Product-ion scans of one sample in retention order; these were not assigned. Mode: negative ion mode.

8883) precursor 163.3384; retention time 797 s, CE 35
120.0450 100
118.9921 84
136.0402 50

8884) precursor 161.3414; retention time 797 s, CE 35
59.0137 100
99.0449 76
85.0292 75

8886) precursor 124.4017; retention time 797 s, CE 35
96.9597 100

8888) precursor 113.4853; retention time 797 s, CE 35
68.9955 100
85.0292 1

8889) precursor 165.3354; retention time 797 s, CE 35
149.0090 100
82.0295 83
125.0352 52
89.0241 48
121.0291 48
71.0137 42
87.0449 40
59.0136 39
101.0241 32
55.8936 29

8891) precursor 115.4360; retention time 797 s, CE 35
74.0245 100
89.0142 88
71.0136 60

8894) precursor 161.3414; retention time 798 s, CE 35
59.0137 100
99.0447 100
125.8724 78
57.0343 78

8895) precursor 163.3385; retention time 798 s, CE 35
120.0452 100
118.9921 81
119.0497 47

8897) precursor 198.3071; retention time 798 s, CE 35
162.8385 100
160.8415 36
74.0245 5
153.8993 5
155.1073 3
123.9015 3
163.8390 2
61.9881 2
137.0967 2
141.9123 2

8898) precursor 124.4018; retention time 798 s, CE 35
96.9597 100

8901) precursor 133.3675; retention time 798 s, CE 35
115.9202 100
62.0093 40
100.9334 29
75.0086 27

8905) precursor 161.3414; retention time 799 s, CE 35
99.0448 100
57.0343 97
85.0295 75
59.0137 67

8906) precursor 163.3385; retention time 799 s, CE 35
118.9922 100
120.0450 84
130.0550 58
159.8114 54
68.0099 49
100.9923 48
122.9898 46

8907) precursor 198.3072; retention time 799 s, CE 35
162.8385 100
160.8415 37
74.0243 4
123.9017 3
61.9882 3
153.8996 3
155.1073 2
163.8388 2
107.9069 2

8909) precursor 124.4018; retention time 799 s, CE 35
96.9597 100

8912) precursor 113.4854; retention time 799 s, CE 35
68.9955 100
85.0291 1

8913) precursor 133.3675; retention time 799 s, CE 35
115.9201 100
62.0092 39
100.9332 35
75.0085 30

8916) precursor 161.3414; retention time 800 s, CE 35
99.0448 100
59.0137 42
101.0239 40
53.0085 35

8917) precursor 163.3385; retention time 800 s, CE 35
118.9921 100
120.0449 48

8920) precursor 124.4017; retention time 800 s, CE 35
96.9597 100

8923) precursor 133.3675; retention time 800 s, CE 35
115.9202 100
62.0093 54
87.0446 35
71.0135 33

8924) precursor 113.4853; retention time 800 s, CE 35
68.9955 100

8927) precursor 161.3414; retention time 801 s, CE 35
73.0293 100

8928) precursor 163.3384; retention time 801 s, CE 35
118.9921 100
120.0449 89
136.0397 61

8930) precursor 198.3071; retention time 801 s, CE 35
162.8385 100
160.8414 36
74.0244 4
155.1074 4
61.9881 3
123.9016 3
153.8999 3
107.9066 2
141.9120 2
163.8389 2

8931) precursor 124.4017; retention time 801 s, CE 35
96.9597 100

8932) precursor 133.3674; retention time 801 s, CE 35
115.9203 100
62.0093 50
87.0448 34

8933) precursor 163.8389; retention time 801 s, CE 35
149.0091 100
82.0296 71
59.0136 56
89.0239 46
121.0293 44
101.0242 37
125.0351 27

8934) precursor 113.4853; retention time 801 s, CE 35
68.9955 100

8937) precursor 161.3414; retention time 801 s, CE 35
99.0448 100

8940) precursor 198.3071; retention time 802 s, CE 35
162.8385 100
160.8414 34
74.0244 6
155.1073 5
153.8996 4
123.9014 4
61.9881 4
137.0968 2
141.9120 2
163.8390 1

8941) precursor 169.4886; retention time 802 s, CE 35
124.8853 100
85.0291 62
126.8805 23
112.9289 8
134.8650 7
155.9571 6

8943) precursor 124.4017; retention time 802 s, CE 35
96.9597 100

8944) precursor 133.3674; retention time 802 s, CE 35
115.9202 100
62.0093 45
75.0084 35
89.0240 30

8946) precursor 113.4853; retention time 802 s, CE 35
68.9955 100
69.9989 1

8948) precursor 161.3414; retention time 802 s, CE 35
99.0448 100
151.1333 44

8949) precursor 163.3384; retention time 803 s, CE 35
118.9922 100
120.0452 34

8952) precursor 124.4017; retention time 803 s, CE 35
96.9597 100

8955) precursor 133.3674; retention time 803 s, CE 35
115.9202 100
62.0093 53

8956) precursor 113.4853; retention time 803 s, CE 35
68.9955 100
69.9988 1

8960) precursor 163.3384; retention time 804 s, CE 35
118.9921 100
120.0449 67

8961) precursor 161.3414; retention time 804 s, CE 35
99.0446 100
119.0881 64
138.8154 58

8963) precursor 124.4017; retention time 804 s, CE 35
96.9597 100

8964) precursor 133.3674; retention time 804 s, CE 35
115.9202 100
62.0093 62
87.0450 28

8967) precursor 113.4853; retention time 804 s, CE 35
68.9955 100

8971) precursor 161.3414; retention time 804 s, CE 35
99.0447 100
59.0137 73
57.0344 48
101.0239 46

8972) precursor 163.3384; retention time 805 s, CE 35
120.0451 100
118.9920 66
60.0792 35
161.0770 34
136.0402 33
127.0481 32

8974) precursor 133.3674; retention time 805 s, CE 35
115.9203 100
62.0093 77
71.0136 43
100.9331 43
75.0084 34

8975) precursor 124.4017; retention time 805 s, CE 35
96.9597 100

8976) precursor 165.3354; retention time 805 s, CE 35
82.0295 100
59.0136 99
149.0091 83
125.0354 70
89.0241 60
121.0290 47
157.1820 34
73.0293 33
116.0656 32
94.0329 31

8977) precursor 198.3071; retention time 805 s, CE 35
162.8384 100
160.8414 39
155.1072 3
74.0244 3
61.9881 2
163.8392 2
123.9017 2
153.8992 2
137.0970 1
161.8415 1

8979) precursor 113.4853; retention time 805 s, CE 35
68.9955 100

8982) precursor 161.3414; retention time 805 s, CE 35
99.0449 100
57.0343 79
125.8730 51
59.0136 50

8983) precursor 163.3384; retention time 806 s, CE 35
120.0451 100
118.9921 81
136.0403 38

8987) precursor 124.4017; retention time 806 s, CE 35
96.9597 100

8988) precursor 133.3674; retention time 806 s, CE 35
115.9203 100
62.0093 82
71.0137 37
87.0447 30

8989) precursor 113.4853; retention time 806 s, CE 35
68.9955 100
85.0292 1

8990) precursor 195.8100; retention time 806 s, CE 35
160.8415 100
195.8102 49
87.0031 23
86.0068 6
128.0348 5
158.8460 3
151.0607 3
161.8420 2
44.9982 2
153.0918 2

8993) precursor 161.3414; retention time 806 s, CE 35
99.0448 100
59.0136 39

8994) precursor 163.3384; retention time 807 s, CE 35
118.9923 100
120.0450 67
113.0389 35

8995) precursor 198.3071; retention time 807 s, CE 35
162.8384 100
160.8414 37
74.0245 3
153.8995 3
155.1071 3
123.9017 2
163.8391 2
61.9881 2
137.0968 2
107.9066 1

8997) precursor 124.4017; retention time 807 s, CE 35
96.9597 100

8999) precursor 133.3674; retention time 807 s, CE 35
115.9202 100
62.0093 66

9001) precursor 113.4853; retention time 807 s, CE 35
68.9955 100

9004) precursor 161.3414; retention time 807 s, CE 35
99.0447 100
57.0345 57
159.8176 47

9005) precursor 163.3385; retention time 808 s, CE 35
118.9921 100
120.0451 84
136.0400 42
154.1923 32

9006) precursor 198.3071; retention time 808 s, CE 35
162.8385 100
160.8415 38
74.0244 4
123.9015 2
137.0968 2
153.8993 2
163.8388 2
155.1070 2
61.9881 2
67.0667 1

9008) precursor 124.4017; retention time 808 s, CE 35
96.9597 100

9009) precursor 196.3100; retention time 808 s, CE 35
160.8415 100
87.0031 26
128.0349 6
86.0067 6
151.0607 4
153.0914 3
127.0508 3
158.8461 2
161.8419 2
135.0810 1

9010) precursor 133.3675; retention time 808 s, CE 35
115.9204 100
62.0094 46
87.0449 35

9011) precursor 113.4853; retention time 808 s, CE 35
68.9955 100
85.0291 1

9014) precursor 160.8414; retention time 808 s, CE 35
160.8415 100
59.0136 1
99.0448 1
57.0344 1
71.8761 1

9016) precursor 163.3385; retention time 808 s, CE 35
120.0452 100
118.9923 62
136.0400 32

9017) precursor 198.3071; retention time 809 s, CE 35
162.8385 100
160.8415 36
74.0244 5
155.1071 4
123.9014 3
153.8996 3
61.9881 2
163.8389 2
137.0970 2
107.9065 1

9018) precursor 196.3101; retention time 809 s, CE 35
160.8415 100
87.0031 22
86.0068 5
128.0349 4
151.0608 3
153.0920 3
158.8462 2
161.8419 2
127.0508 1
135.0813 1

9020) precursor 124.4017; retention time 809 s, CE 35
96.9597 100

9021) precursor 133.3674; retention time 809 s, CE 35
115.9203 100
62.0093 50
87.0447 29
71.0135 28

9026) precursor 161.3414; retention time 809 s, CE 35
99.0447 100
57.0344 80
59.0137 79

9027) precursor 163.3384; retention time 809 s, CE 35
118.9922 100
120.0452 73
136.0400 72

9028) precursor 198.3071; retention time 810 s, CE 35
162.8385 100
160.8415 41
74.0244 5
153.8994 4
155.1071 4
61.9881 3
123.9015 2
163.8391 2
137.0967 1
161.8420 1

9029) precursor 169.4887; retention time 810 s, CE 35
85.0291 100
124.8853 89
126.8804 39
77.8988 9
88.8705 7
97.0163 6

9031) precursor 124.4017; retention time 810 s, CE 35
96.9597 100

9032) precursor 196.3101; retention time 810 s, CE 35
160.8415 100
87.0031 24
86.0067 5
128.0348 4
151.0606 4
153.0916 3
158.8461 3
161.8418 2
127.0510 2
59.0137 1

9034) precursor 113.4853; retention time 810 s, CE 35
68.9955 100

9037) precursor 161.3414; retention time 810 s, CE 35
99.0448 100
57.0344 86
101.0241 85
153.0140 60

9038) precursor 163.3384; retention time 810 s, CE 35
120.0450 100
118.9921 76
136.0397 57
119.9070 39

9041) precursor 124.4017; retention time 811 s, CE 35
96.9597 100

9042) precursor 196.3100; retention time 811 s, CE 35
160.8415 100
87.0031 25
128.0348 6
86.0067 6
151.0608 3
153.0915 3
158.8460 2
161.8418 2
127.0508 2
138.0319 1

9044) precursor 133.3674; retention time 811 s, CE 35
115.9203 100
62.0092 63
87.0448 33
75.0084 32
59.0137 29

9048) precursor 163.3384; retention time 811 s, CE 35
120.0453 100
118.9922 80

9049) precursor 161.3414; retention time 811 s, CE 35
99.0449 100

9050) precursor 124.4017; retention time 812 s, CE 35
96.9597 100

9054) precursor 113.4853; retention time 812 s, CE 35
68.9955 100
69.9988 1

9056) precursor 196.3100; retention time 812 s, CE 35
160.8415 100
87.0031 24
86.0067 6
128.0349 5
153.0916 4
151.0606 3
161.8418 2
158.8463 2
127.0508 2
138.0317 1

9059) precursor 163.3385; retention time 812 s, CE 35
118.9922 100
120.0449 81

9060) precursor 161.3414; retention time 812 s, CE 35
99.0447 100
138.8177 52
59.0136 50
94.9505 49
101.0242 49
66.0753 48

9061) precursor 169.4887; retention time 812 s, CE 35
124.8853 100
85.0292 59
126.8806 20
125.8839 6
81.0822 6
126.0092 5
61.9864 5

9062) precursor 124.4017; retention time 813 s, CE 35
96.9597 100

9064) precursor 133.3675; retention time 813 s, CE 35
115.9203 100
62.0093 51
59.0136 29
87.0449 27
100.9334 26

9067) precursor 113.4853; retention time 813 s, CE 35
68.9955 100

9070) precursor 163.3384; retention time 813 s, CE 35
120.0451 100
118.9920 93
50.9706 49

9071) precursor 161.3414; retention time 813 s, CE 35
99.0449 100
57.0344 63
85.8913 53
138.1391 49
139.8243 48

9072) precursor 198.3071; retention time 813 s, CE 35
162.8385 100
160.8415 39
74.0245 7
153.8995 4
123.9015 4
61.9881 3
155.1073 3
137.0970 3
163.8388 2
107.9067 1

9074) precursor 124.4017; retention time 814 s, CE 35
96.9597 100

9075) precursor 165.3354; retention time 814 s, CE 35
82.0294 100
149.0091 93
89.0242 64
59.0136 43
125.0354 35
41.9985 35
101.0241 35
71.0137 34
159.1450 32
159.1363 32

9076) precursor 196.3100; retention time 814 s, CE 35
160.8415 100
87.0031 27
86.0067 6
128.0349 6
151.0607 4
153.0916 3
158.8460 2
161.8418 2
152.8945 2
127.0509 1

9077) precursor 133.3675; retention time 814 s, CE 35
115.9204 100
62.0092 79
75.0086 36
87.0447 30

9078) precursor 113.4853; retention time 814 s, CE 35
68.9955 100
69.9989 1

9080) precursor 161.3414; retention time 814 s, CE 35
99.0447 100

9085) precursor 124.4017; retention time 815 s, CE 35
96.9597 100

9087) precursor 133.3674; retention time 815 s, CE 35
115.9202 100
62.0093 57
100.9333 30
75.0084 27

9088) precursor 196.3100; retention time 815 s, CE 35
160.8415 100
87.0031 29
86.0067 7
128.0348 7
151.0609 5
153.0916 5
161.8418 2
158.8461 2
152.8946 2
127.0508 1

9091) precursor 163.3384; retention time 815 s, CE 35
120.0451 100
118.9920 60

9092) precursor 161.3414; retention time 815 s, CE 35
59.0136 100
71.9024 97
53.0533 96

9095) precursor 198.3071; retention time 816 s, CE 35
162.8385 100
160.8415 36
74.0244 5
155.1072 4
123.9015 4
61.9881 4
153.8995 3
137.0968 3
163.8389 2
141.9122 2

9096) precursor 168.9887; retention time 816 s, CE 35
168.9887 100
124.8853 40
85.0292 29
126.8808 9
41.9985 6
159.0149 3
51.9318 3

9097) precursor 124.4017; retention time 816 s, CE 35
96.9597 100

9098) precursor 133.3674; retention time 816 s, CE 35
115.9203 100
62.0093 56

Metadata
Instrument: Thermo Orbitrap Exploris 480
Run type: pooled QC
Sample: material: Urine; sample source: Solvent Mixture; chromatography: Reversed phase; ACQUITY UPLC HSS C18 (100 x 2.1mm,1.8um)
Title: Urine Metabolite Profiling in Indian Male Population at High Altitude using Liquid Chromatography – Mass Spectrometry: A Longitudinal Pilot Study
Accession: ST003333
